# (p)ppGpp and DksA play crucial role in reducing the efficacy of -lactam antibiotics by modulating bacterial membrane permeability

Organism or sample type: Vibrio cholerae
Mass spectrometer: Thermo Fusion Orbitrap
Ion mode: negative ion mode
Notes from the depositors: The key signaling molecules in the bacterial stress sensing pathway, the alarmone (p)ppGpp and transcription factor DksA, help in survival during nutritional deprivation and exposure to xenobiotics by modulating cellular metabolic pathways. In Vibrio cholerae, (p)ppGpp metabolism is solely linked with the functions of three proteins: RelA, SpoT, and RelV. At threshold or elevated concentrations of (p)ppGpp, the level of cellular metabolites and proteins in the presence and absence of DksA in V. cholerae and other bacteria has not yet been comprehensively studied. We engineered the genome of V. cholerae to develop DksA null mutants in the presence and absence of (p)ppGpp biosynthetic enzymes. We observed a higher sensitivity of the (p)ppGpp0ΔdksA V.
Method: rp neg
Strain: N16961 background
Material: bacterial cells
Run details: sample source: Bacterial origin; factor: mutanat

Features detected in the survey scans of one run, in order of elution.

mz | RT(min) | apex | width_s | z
275.9188 | 4.03 | 5.8e3 | 60 | -
115.0147 | 4.03 | 4.7e3 | 51 | -
297.9008 | 4.03 | 4.4e3 | 16 | -
263.8558 | 4.03 | 3.9e3 | 16 | -
478.0578 | 4.03 | 3.9e3 | 7 | -
507.8760 | 4.03 | 3.6e3 | 9 | -
267.8481 | 4.06 | 3.2e4 | 27 | -
259.8163 | 4.06 | 3.1e4 | 28 | -
243.8994 | 4.06 | 2.4e4 | 23 | -
125.8730 | 4.06 | 1.6e4 | 19 | -
209.8338 | 4.06 | 1.1e4 | 19 | -
614.6524 | 4.06 | 9.4e3 | 16 | -
136.8629 | 4.06 | 8.0e3 | 11 | -
167.8366 | 4.06 | 7.3e3 | 21 | -
500.0958 | 4.06 | 7.0e3 | 9 | -
253.8269 | 4.06 | 7.0e3 | 23 | -
241.8993 | 4.06 | 6.1e3 | 65 | -
172.8678 | 4.06 | 6.1e3 | 69 | -
292.9090 | 4.06 | 5.8e3 | 21 | -
392.8684 | 4.06 | 5.4e3 | 12 | -
488.8289 | 4.06 | 5.4e3 | 19 | -
424.8182 | 4.06 | 5.2e3 | 46 | -
219.8627 | 4.06 | 4.8e3 | 18 | -
163.8468 | 4.06 | 4.8e3 | 18 | -
370.8862 | 4.06 | 4.5e3 | 16 | -
450.5632 | 4.06 | 4.2e3 | 12 | -
283.9134 | 4.06 | 4.1e3 | 12 | -
466.0427 | 4.06 | 4.1e3 | 9 | -
365.8493 | 4.06 | 3.6e3 | 19 | -
76.0119 | 4.06 | 3.0e3 | 11 | -
159.0074 | 4.06 | 2.9e3 | 11 | -
207.8367 | 4.09 | 3.2e4 | 19 | -
791.2596 | 4.09 | 1.1e4 | 16 | -
226.9093 | 4.09 | 7.3e3 | 27 | -
122.8940 | 4.09 | 6.3e3 | 14 | -
174.8281 | 4.09 | 5.9e3 | 12 | -
142.9960 | 4.09 | 5.9e3 | 51 | -
306.0767 | 4.09 | 5.1e3 | 11 | -
169.8336 | 4.09 | 5.0e3 | 23 | -
261.8134 | 4.09 | 4.5e3 | 19 | -
463.8962 | 4.09 | 4.3e3 | 14 | -
232.8588 | 4.09 | 3.9e3 | 12 | -
215.9218 | 4.09 | 3.6e3 | 12 | -
220.8453 | 4.09 | 3.4e3 | 16 | -
144.9431 | 4.09 | 3.2e3 | 12 | -
589.1470 | 4.12 | 2.9e4 | 7 | -
502.6318 | 4.12 | 1.9e4 | 7 | -
662.2167 | 4.12 | 1.9e4 | 12 | -
150.9827 | 4.12 | 1.3e4 | 128 | -
152.9784 | 4.12 | 1.3e4 | 62 | -
134.8660 | 4.12 | 1.2e4 | 28 | -
142.0508 | 4.12 | 8.8e3 | 138 | -
245.8949 | 4.12 | 7.5e3 | 19 | -
213.8732 | 4.12 | 4.4e3 | 12 | -
361.8724 | 4.12 | 3.9e3 | 9 | -
269.8380 | 4.12 | 3.1e3 | 14 | -
99.0086 | 4.15 | 3.1e4 | 16 | -
147.0120 | 4.15 | 2.7e4 | 11 | -
132.8677 | 4.15 | 2.6e4 | 27 | -
374.0871 | 4.15 | 2.5e4 | 9 | -
396.8914 | 4.15 | 6.1e3 | 16 | -
511.8529 | 4.15 | 5.7e3 | 14 | -
460.8561 | 4.15 | 5.3e3 | 21 | -
216.9372 | 4.15 | 4.7e3 | 14 | -
374.9067 | 4.15 | 4.4e3 | 18 | -
174.8288 | 4.15 | 4.1e3 | 12 | -
271.8350 | 4.15 | 4.1e3 | 11 | -
224.8270 | 4.15 | 3.4e3 | 19 | -
368.8898 | 4.15 | 3.2e3 | 16 | -
83.0500 | 4.18 | 2.0e4 | 11 | -
332.1466 | 4.18 | 1.9e4 | 7 | -
207.9187 | 4.18 | 1.5e4 | 294 | -
91.0142 | 4.18 | 1.5e4 | 25 | -
171.0298 | 4.18 | 1.4e4 | 9 | -
275.9063 | 4.18 | 8.3e3 | 25 | -
199.8994 | 4.18 | 6.0e3 | 41 | -
469.9132 | 4.18 | 5.7e3 | 18 | -
153.8685 | 4.18 | 5.4e3 | 44 | -
356.8307 | 4.18 | 4.6e3 | 9 | -
302.8991 | 4.18 | 4.5e3 | 21 | -
191.0197 | 4.18 | 4.3e3 | 34 | -
228.9634 | 4.18 | 3.8e3 | 18 | -
261.8511 | 4.18 | 3.8e3 | 14 | -
182.9547 | 4.18 | 3.2e3 | 18 | -
560.1453 | 4.21 | 3.7e4 | 9 | -
136.8629 | 4.21 | 7.5e3 | 11 | -
320.9039 | 4.21 | 5.4e3 | 23 | -
300.9024 | 4.21 | 4.2e3 | 23 | -
161.8756 | 4.21 | 4.1e3 | 12 | -
224.9088 | 4.21 | 4.0e3 | 23 | -
201.8892 | 4.21 | 3.8e3 | 11 | -
610.6692 | 4.21 | 3.8e3 | 14 | -
158.0458 | 4.21 | 3.7e3 | 14 | -
599.6468 | 4.24 | 3.1e4 | 9 | 2
371.9011 | 4.24 | 2.3e4 | 27 | -
164.8360 | 4.24 | 2.2e4 | 28 | -
615.1119 | 4.24 | 2.0e4 | 12 | 2
227.8944 | 4.24 | 1.4e4 | 39 | -
91.2349 | 4.24 | 8.2e3 | 27 | -
208.9365 | 4.24 | 7.0e3 | 25 | -
324.8809 | 4.24 | 6.9e3 | 46 | -
216.8804 | 4.24 | 6.5e3 | 23 | -
258.8192 | 4.24 | 6.4e3 | 19 | -
143.8650 | 4.24 | 5.6e3 | 41 | -
323.9004 | 4.24 | 4.3e3 | 25 | -
147.9700 | 4.24 | 4.0e3 | 14 | -
146.0458 | 4.24 | 3.6e3 | 25 | -
160.8436 | 4.24 | 3.4e3 | 19 | -
308.9163 | 4.24 | 3.3e3 | 19 | -
155.8655 | 4.24 | 3.3e3 | 12 | -
531.8839 | 4.24 | 3.1e3 | 9 | -
332.9220 | 4.24 | 2.8e3 | 12 | -
100.9334 | 4.27 | 2.8e4 | 65 | -
395.1260 | 4.27 | 1.7e4 | 14 | -
468.5084 | 4.27 | 1.1e4 | 14 | -
90.9924 | 4.27 | 1.0e4 | 12 | -
374.1572 | 4.27 | 6.7e3 | 7 | -
350.9285 | 4.27 | 6.0e3 | 23 | -
100.0038 | 4.27 | 5.4e3 | 62 | -
373.2094 | 4.27 | 5.1e3 | 9 | -
367.9066 | 4.27 | 4.6e3 | 18 | -
112.0402 | 4.27 | 3.8e3 | 23 | -
621.1222 | 4.30 | 2.6e4 | 9 | -
192.0336 | 4.30 | 2.1e4 | 7 | -
282.8413 | 4.30 | 5.8e3 | 34 | -
284.8383 | 4.30 | 4.9e3 | 23 | -
373.1730 | 4.30 | 4.5e3 | 16 | -
628.6368 | 4.33 | 3.6e4 | 9 | -
128.9594 | 4.33 | 2.6e4 | 50 | -
315.8335 | 4.33 | 2.3e4 | 28 | 1
806.3430 | 4.33 | 2.0e4 | 5 | -
190.0179 | 4.33 | 1.1e4 | 12 | -
660.1345 | 4.33 | 8.2e3 | 11 | -
188.9331 | 4.36 | 5.3e3 | 206 | -
387.1147 | 4.36 | 4.3e3 | 27 | -
548.6552 | 4.36 | 3.9e3 | 18 | -
316.1516 | 4.39 | 2.9e4 | 11 | -
671.1487 | 4.39 | 2.8e4 | 11 | 1
427.0584 | 4.39 | 1.1e4 | 5 | -
244.9855 | 4.39 | 5.0e3 | 19 | -
213.1245 | 4.39 | 4.1e3 | 11 | -
459.6475 | 4.42 | 1.4e4 | 23 | 2
312.0675 | 4.42 | 8.7e3 | 11 | -
173.0455 | 4.42 | 4.8e3 | 34 | -
232.0592 | 4.45 | 3.7e4 | 7 | -
308.9944 | 4.45 | 3.5e4 | 7 | -
164.0716 | 4.45 | 2.6e4 | 7 | -
610.6295 | 4.45 | 1.6e4 | 16 | 2
805.1464 | 4.45 | 1.1e4 | 7 | -
608.1714 | 4.45 | 8.5e3 | 18 | -
573.6689 | 4.45 | 8.0e3 | 7 | -
184.9159 | 4.45 | 6.0e3 | 174 | -
141.0192 | 4.45 | 3.8e3 | 21 | -
617.2250 | 4.45 | 3.2e3 | 87 | -
346.1622 | 4.48 | 3.2e4 | 14 | -
587.6667 | 4.48 | 1.8e4 | 5 | -
198.9364 | 4.48 | 6.1e3 | 9 | -
223.9629 | 4.48 | 4.4e3 | 41 | -
819.0201 | 4.51 | 2.3e4 | 21 | 1
409.5080 | 4.51 | 2.2e4 | 12 | -
444.4672 | 4.51 | 1.9e4 | 12 | 2
418.5221 | 4.51 | 1.7e4 | 21 | 2
766.1084 | 4.51 | 1.5e4 | 12 | -
920.3023 | 4.51 | 5.1e3 | 16 | -
320.8866 | 4.51 | 3.7e3 | 35 | -
211.9145 | 4.51 | 3.5e3 | 9 | -
134.9878 | 4.51 | 3.4e3 | 11 | -
283.9134 | 4.51 | 3.3e3 | 12 | -
113.0005 | 4.51 | 2.7e3 | 9 | -
470.5634 | 4.54 | 1.0e4 | 7 | -
208.9364 | 4.54 | 8.7e3 | 19 | -
760.2548 | 4.54 | 7.1e3 | 9 | -
841.0022 | 4.54 | 5.4e3 | 16 | -
511.8529 | 4.54 | 3.8e3 | 18 | -
259.0226 | 4.54 | 3.3e3 | 21 | -
131.0348 | 4.56 | 3.0e4 | 11 | -
286.1775 | 4.56 | 2.4e4 | 5 | -
732.2598 | 4.56 | 1.5e4 | 7 | -
248.9220 | 4.56 | 8.7e3 | 97 | -
408.0086 | 4.56 | 8.1e3 | 11 | -
467.4702 | 4.56 | 6.2e3 | 16 | -
392.8683 | 4.56 | 5.0e3 | 42 | -
245.8950 | 4.56 | 4.7e3 | 35 | -
179.0349 | 4.59 | 3.5e4 | 11 | -
461.2255 | 4.59 | 3.2e4 | 5 | -
133.0141 | 4.59 | 4.3e3 | 97 | -
307.8959 | 4.59 | 3.6e3 | 58 | -
145.9416 | 4.59 | 3.0e3 | 11 | -
356.8306 | 4.59 | 2.9e3 | 16 | -
249.9639 | 4.59 | 2.7e3 | 23 | -
165.0322 | 4.62 | 2.9e4 | 7 | -
524.6704 | 4.62 | 1.8e4 | 12 | 2
88.0038 | 4.62 | 1.0e4 | 473 | -
450.1191 | 4.62 | 6.0e3 | 9 | -
90.7736 | 4.62 | 4.6e3 | 19 | -
442.0174 | 4.62 | 4.4e3 | 46 | -
142.9750 | 4.62 | 4.1e3 | 34 | -
388.1729 | 4.62 | 3.9e3 | 12 | -
323.9004 | 4.62 | 3.4e3 | 28 | -
330.8995 | 4.62 | 3.3e3 | 16 | -
90.9929 | 4.65 | 1.7e4 | 37 | -
280.9385 | 4.65 | 5.6e3 | 19 | -
320.9039 | 4.65 | 4.9e3 | 32 | -
155.0712 | 4.65 | 4.4e3 | 27 | -
144.9431 | 4.65 | 3.8e3 | 23 | -
143.1076 | 4.65 | 3.7e3 | 12 | -
537.9006 | 4.65 | 3.6e3 | 25 | -
174.8283 | 4.65 | 3.6e3 | 16 | -
433.8369 | 4.65 | 3.3e3 | 19 | -
101.0242 | 4.68 | 3.1e4 | 21 | -
244.1304 | 4.68 | 1.2e4 | 9 | -
410.5245 | 4.68 | 9.9e3 | 18 | -
113.0606 | 4.68 | 7.1e3 | 214 | -
149.0242 | 4.68 | 4.6e3 | 159 | -
610.6718 | 4.68 | 4.0e3 | 14 | 3
179.9811 | 4.68 | 3.3e3 | 34 | -
288.9366 | 4.68 | 3.3e3 | 14 | -
324.9428 | 4.68 | 3.0e3 | 14 | -
231.1351 | 4.71 | 1.7e4 | 7 | -
600.1827 | 4.71 | 4.4e3 | 9 | -
115.0147 | 4.71 | 4.3e3 | 27 | -
107.9936 | 4.71 | 3.9e3 | 11 | -
486.9036 | 4.71 | 2.9e3 | 18 | -
562.0421 | 4.74 | 3.3e4 | 11 | 2
546.0759 | 4.74 | 2.5e4 | 11 | 2
557.0667 | 4.74 | 7.2e3 | 11 | -
327.1176 | 4.74 | 6.1e3 | 12 | -
391.8970 | 4.74 | 4.3e3 | 39 | -
134.9878 | 4.74 | 3.1e3 | 9 | -
146.9439 | 4.74 | 3.1e3 | 23 | -
449.0606 | 4.77 | 1.7e4 | 7 | -
587.9964 | 4.77 | 1.4e4 | 11 | 2
114.9896 | 4.77 | 7.6e3 | 30 | -
163.9286 | 4.77 | 5.8e3 | 53 | -
112.0402 | 4.77 | 4.0e3 | 16 | -
184.9857 | 4.77 | 2.9e3 | 25 | -
535.6176 | 4.77 | 2.9e3 | 16 | -
479.8689 | 4.77 | 2.8e3 | 19 | -
588.6902 | 4.80 | 3.6e4 | 19 | 2
229.9373 | 4.80 | 7.0e3 | 223 | -
599.6812 | 4.80 | 6.9e3 | 16 | -
216.8804 | 4.80 | 6.2e3 | 66 | -
460.8558 | 4.80 | 5.0e3 | 39 | -
174.8288 | 4.80 | 4.4e3 | 18 | -
146.0457 | 4.80 | 4.1e3 | 30 | -
91.0144 | 4.83 | 1.9e4 | 30 | -
124.0402 | 4.83 | 4.3e3 | 99 | -
196.9441 | 4.83 | 3.9e3 | 28 | -
235.9088 | 4.83 | 3.9e3 | 18 | -
311.9439 | 4.83 | 3.8e3 | 27 | -
475.5164 | 4.83 | 2.6e3 | 12 | -
664.2025 | 4.86 | 7.5e3 | 12 | -
302.1724 | 4.86 | 6.8e3 | 11 | -
103.0035 | 4.86 | 6.8e3 | 21 | -
506.5739 | 4.86 | 5.7e3 | 9 | -
199.8869 | 4.86 | 4.1e3 | 25 | -
141.0190 | 4.86 | 3.3e3 | 27 | -
653.2115 | 4.89 | 3.2e4 | 16 | 2
187.1088 | 4.89 | 2.7e4 | 7 | -
129.0556 | 4.89 | 2.2e4 | 244 | -
434.5081 | 4.89 | 6.7e3 | 7 | -
73.0293 | 4.89 | 4.6e3 | 117 | -
317.0068 | 4.89 | 3.8e3 | 12 | -
303.8963 | 4.89 | 3.6e3 | 35 | -
158.8466 | 4.89 | 3.2e3 | 12 | -
187.9343 | 4.89 | 2.8e3 | 19 | -
91.0130 | 4.92 | 1.5e4 | 12 | -
388.8914 | 4.92 | 6.1e3 | 214 | -
137.8989 | 4.92 | 4.4e3 | 27 | -
153.8999 | 4.92 | 3.3e3 | 18 | -
263.9555 | 4.92 | 3.3e3 | 18 | -
270.9710 | 4.92 | 3.3e3 | 14 | -
199.8995 | 4.92 | 3.1e3 | 11 | -
141.0556 | 4.95 | 1.5e4 | 11 | -
426.0225 | 4.95 | 4.2e3 | 37 | -
276.9240 | 4.95 | 3.5e3 | 14 | -
117.0192 | 4.98 | 3.5e4 | 28 | -
306.9377 | 4.98 | 1.7e4 | 170 | -
191.0137 | 4.98 | 4.1e3 | 41 | -
191.0197 | 4.98 | 3.9e3 | 18 | -
200.9980 | 4.98 | 3.6e3 | 11 | -
245.1144 | 5.01 | 1.3e4 | 9 | -
224.9088 | 5.01 | 6.6e3 | 62 | -
421.8837 | 5.01 | 6.0e3 | 179 | -
193.9519 | 5.01 | 4.5e3 | 21 | -
302.8990 | 5.01 | 4.4e3 | 39 | -
582.8808 | 5.01 | 3.6e3 | 32 | -
76.0119 | 5.01 | 2.7e3 | 12 | -
330.1673 | 5.04 | 2.0e4 | 7 | -
316.1516 | 5.04 | 2.0e4 | 11 | -
717.7326 | 5.04 | 1.8e4 | 14 | 2
728.7238 | 5.04 | 5.3e3 | 11 | -
302.9911 | 5.04 | 4.4e3 | 96 | -
173.1183 | 5.04 | 4.4e3 | 27 | -
112.0402 | 5.04 | 3.9e3 | 14 | -
283.9136 | 5.04 | 3.2e3 | 16 | -
747.7980 | 5.07 | 2.6e4 | 5 | -
157.0505 | 5.07 | 1.2e4 | 425 | -
209.0043 | 5.07 | 1.1e4 | 103 | -
162.9398 | 5.07 | 5.8e3 | 115 | -
168.9489 | 5.07 | 4.4e3 | 50 | -
298.1774 | 5.07 | 4.0e3 | 9 | -
150.9987 | 5.07 | 4.0e3 | 23 | -
167.8366 | 5.07 | 3.4e3 | 32 | -
96.9599 | 5.10 | 3.4e4 | 9 | -
454.0317 | 5.10 | 3.0e4 | 7 | 2
214.0721 | 5.10 | 1.1e4 | 7 | -
320.8865 | 5.10 | 5.1e3 | 168 | -
531.8836 | 5.10 | 4.7e3 | 18 | -
88.9879 | 5.10 | 4.4e3 | 51 | -
511.8531 | 5.10 | 4.4e3 | 32 | -
249.9640 | 5.10 | 3.9e3 | 14 | -
323.0887 | 5.13 | 2.7e4 | 7 | -
176.0386 | 5.13 | 2.1e4 | 7 | -
782.2537 | 5.13 | 8.2e3 | 14 | -
244.9856 | 5.13 | 4.8e3 | 37 | -
98.9557 | 5.13 | 3.9e3 | 23 | -
101.0242 | 5.15 | 3.5e4 | 101 | -
129.0555 | 5.15 | 2.6e4 | 25 | -
171.0121 | 5.15 | 2.4e4 | 7 | -
579.7453 | 5.15 | 1.1e4 | 9 | -
148.9187 | 5.15 | 6.6e3 | 32 | -
107.9936 | 5.15 | 3.4e3 | 7 | -
98.9390 | 5.15 | 2.8e3 | 16 | -
90.9940 | 5.18 | 7.2e3 | 12 | -
155.0713 | 5.18 | 4.2e3 | 89 | -
162.8933 | 5.18 | 3.2e3 | 27 | -
220.1469 | 5.18 | 2.7e3 | 19 | -
117.0192 | 5.21 | 3.3e4 | 80 | -
316.1339 | 5.21 | 8.4e3 | 7 | -
171.1026 | 5.21 | 4.6e3 | 213 | -
135.0310 | 5.21 | 3.2e3 | 12 | -
490.0424 | 5.24 | 6.6e3 | 21 | -
808.1191 | 5.24 | 6.4e3 | 16 | -
253.8270 | 5.24 | 4.6e3 | 57 | -
485.2731 | 5.27 | 2.4e4 | 7 | -
325.8623 | 5.27 | 1.7e4 | 170 | -
144.0665 | 5.27 | 1.3e4 | 411 | -
794.1747 | 5.27 | 9.8e3 | 7 | -
110.9756 | 5.27 | 4.4e3 | 23 | -
174.8285 | 5.27 | 4.2e3 | 18 | -
402.9950 | 5.27 | 4.0e3 | 14 | -
136.8920 | 5.27 | 4.0e3 | 34 | -
158.8466 | 5.27 | 4.0e3 | 67 | -
319.8276 | 5.27 | 3.4e3 | 28 | -
506.5742 | 5.27 | 3.4e3 | 16 | -
297.9009 | 5.27 | 2.7e3 | 18 | -
96.9599 | 5.30 | 3.6e4 | 110 | -
329.1105 | 5.30 | 3.0e4 | 5 | -
300.1931 | 5.30 | 2.8e4 | 7 | -
861.0307 | 5.30 | 9.7e3 | 23 | -
373.1731 | 5.30 | 4.2e3 | 9 | -
172.9578 | 5.30 | 3.7e3 | 28 | -
139.0399 | 5.30 | 3.3e3 | 18 | -
209.9491 | 5.33 | 1.1e4 | 204 | -
114.9897 | 5.33 | 7.0e3 | 30 | -
488.4755 | 5.33 | 6.8e3 | 16 | -
196.0108 | 5.33 | 6.8e3 | 23 | -
258.8191 | 5.33 | 4.6e3 | 35 | -
281.8540 | 5.33 | 3.8e3 | 9 | -
198.9226 | 5.33 | 3.1e3 | 25 | -
329.8492 | 5.33 | 3.0e3 | 14 | -
425.5690 | 5.36 | 1.2e4 | 11 | -
91.2349 | 5.36 | 7.8e3 | 28 | -
298.1775 | 5.36 | 6.0e3 | 7 | -
177.0404 | 5.36 | 4.0e3 | 16 | -
288.9367 | 5.36 | 4.0e3 | 16 | -
224.9992 | 5.36 | 3.1e3 | 13 | -
91.0544 | 5.36 | 3.0e3 | 14 | -
323.9005 | 5.36 | 2.9e3 | 16 | -
320.9039 | 5.39 | 3.5e3 | 16 | -
155.0348 | 5.39 | 3.2e3 | 20 | -
320.8645 | 5.39 | 3.1e3 | 23 | -
240.9030 | 5.39 | 2.9e3 | 16 | -
123.0086 | 5.42 | 8.8e3 | 214 | -
136.8629 | 5.42 | 7.5e3 | 44 | -
249.9050 | 5.42 | 4.4e3 | 14 | -
176.9602 | 5.42 | 4.0e3 | 25 | -
179.9811 | 5.42 | 3.8e3 | 18 | -
130.9575 | 5.42 | 3.7e3 | 14 | -
146.9439 | 5.42 | 3.2e3 | 14 | -
90.9526 | 5.42 | 3.1e3 | 32 | -
227.1038 | 5.45 | 1.9e4 | 11 | -
90.9929 | 5.45 | 1.2e4 | 29 | -
372.9018 | 5.45 | 3.7e3 | 14 | -
254.9900 | 5.45 | 3.5e3 | 34 | -
229.1559 | 5.48 | 2.9e4 | 7 | -
222.9500 | 5.48 | 5.3e3 | 55 | -
530.8667 | 5.48 | 4.7e3 | 16 | -
436.8774 | 5.48 | 4.4e3 | 13 | -
317.0067 | 5.48 | 3.9e3 | 7 | -
140.0352 | 5.48 | 3.1e3 | 20 | -
279.8667 | 5.48 | 2.7e3 | 9 | -
181.0506 | 5.51 | 3.5e4 | 7 | -
159.1026 | 5.51 | 6.2e3 | 241 | -
384.0423 | 5.51 | 6.2e3 | 25 | -
100.0038 | 5.51 | 5.7e3 | 39 | -
174.8287 | 5.51 | 5.3e3 | 18 | -
316.8747 | 5.51 | 4.5e3 | 34 | -
163.9287 | 5.51 | 4.1e3 | 50 | -
